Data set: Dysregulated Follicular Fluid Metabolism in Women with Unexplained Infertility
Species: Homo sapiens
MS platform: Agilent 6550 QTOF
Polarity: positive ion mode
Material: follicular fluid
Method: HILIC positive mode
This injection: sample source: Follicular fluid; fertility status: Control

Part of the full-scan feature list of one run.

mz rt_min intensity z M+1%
448.6629 3.88 1.5e3 - -
135.0770 3.88 1.5e3 - -
530.3063 3.88 1.4e3 - -
408.9325 3.88 1.4e3 - -
154.0942 3.88 1.3e3 - -
349.0793 3.88 1.2e3 - -
186.1116 3.96 6.0e3 - -
350.0787 3.96 4.2e3 - -
516.2909 3.96 3.5e3 1 45
707.4843 3.96 3.3e3 1 60
432.6889 3.96 2.9e3 - -
426.3535 3.96 2.3e3 - -
210.1078 3.96 2.0e3 - -
251.1158 3.96 2.0e3 - -
136.1104 3.96 1.7e3 - -
527.4287 3.96 1.6e3 - -
777.4850 3.96 1.6e3 - -
428.6949 3.96 1.4e3 - -
404.1449 3.96 1.4e3 - -
775.4841 3.96 1.3e3 - -
644.7598 3.96 1.3e3 - -
779.4784 3.96 1.2e3 - -
772.5243 3.96 1.1e3 - -
256.2606 3.96 1.1e3 - -
372.9557 3.96 1.0e3 - -
774.5218 3.96 9.5e2 - -
767.5666 3.96 9.3e2 - -
137.0441 4.02 4.7e3 - -
438.3742 4.02 3.1e3 - -
165.1111 4.02 3.0e3 - -
301.1377 4.02 2.1e3 - -
581.5669 4.02 1.8e3 - -
354.0844 4.02 1.8e3 - -
536.1595 4.02 1.7e3 - -
243.1330 4.02 1.5e3 - -
721.5006 4.02 1.4e3 - -
168.0746 4.02 1.3e3 - -
664.5221 4.02 1.2e3 - -
682.4922 4.02 1.1e3 - -
423.1814 4.02 1.1e3 - -
112.0843 4.08 4.8e3 - -
172.1163 4.08 4.1e3 - -
115.1217 4.08 2.8e3 - -
400.3377 4.08 2.8e3 - -
226.1343 4.08 2.4e3 - -
394.3476 4.08 2.1e3 - -
452.3894 4.08 2.0e3 - -
339.1537 4.08 2.0e3 - -
335.1803 4.08 1.9e3 - -
378.3298 4.08 1.7e3 - -
123.0534 4.08 1.6e3 - -
439.1442 4.08 1.5e3 - -
271.0986 4.14 6.9e3 - -
112.0480 4.14 5.2e3 - -
156.1367 4.14 5.0e3 - -
160.1313 4.14 4.0e3 - -
370.2920 4.14 3.5e3 - -
459.2445 4.14 3.2e3 - -
881.2350 4.14 2.5e3 - -
339.1920 4.14 2.5e3 - -
424.3579 4.14 2.1e3 - -
110.0951 4.14 1.8e3 - -
213.1264 4.14 1.8e3 - -
254.1384 4.14 1.6e3 - -
159.1473 4.24 5.9e3 - -
427.1905 4.24 3.6e3 - -
368.2757 4.24 3.2e3 - -
584.4673 4.24 2.3e3 - -
186.1217 4.24 2.0e3 - -
226.9492 4.24 1.9e3 - -
255.0995 4.30 7.7e3 2 46
133.0743 4.30 7.1e3 - -
344.2753 4.30 3.9e3 - -
140.0671 4.30 3.4e3 - -
132.9852 4.30 2.8e3 - -
217.0480 4.30 2.6e3 - -
115.0853 4.30 2.1e3 - -
178.1212 4.30 1.9e3 - -
265.0004 4.30 1.7e3 - -
138.0996 4.30 1.7e3 - -
151.0917 4.30 1.6e3 - -
490.2663 4.30 1.4e3 - -
112.0750 4.39 8.1e3 - -
239.1266 4.39 6.3e3 - -
373.1804 4.39 3.3e3 - -
460.2602 4.39 2.5e3 - -
101.0702 4.39 2.2e3 - -
227.1456 4.39 2.2e3 - -
216.9204 4.39 2.2e3 - -
365.1877 4.39 2.1e3 - -
382.1970 4.39 2.1e3 - -
337.2122 4.39 1.6e3 - -
422.2110 4.39 1.5e3 - -
129.1008 4.45 7.9e3 - -
175.0881 4.45 7.6e3 - -
302.2292 4.45 7.4e3 - -
368.1817 4.45 6.0e3 - -
144.1008 4.45 5.5e3 - -
210.1331 4.45 4.7e3 - -
272.0832 4.45 4.5e3 - -
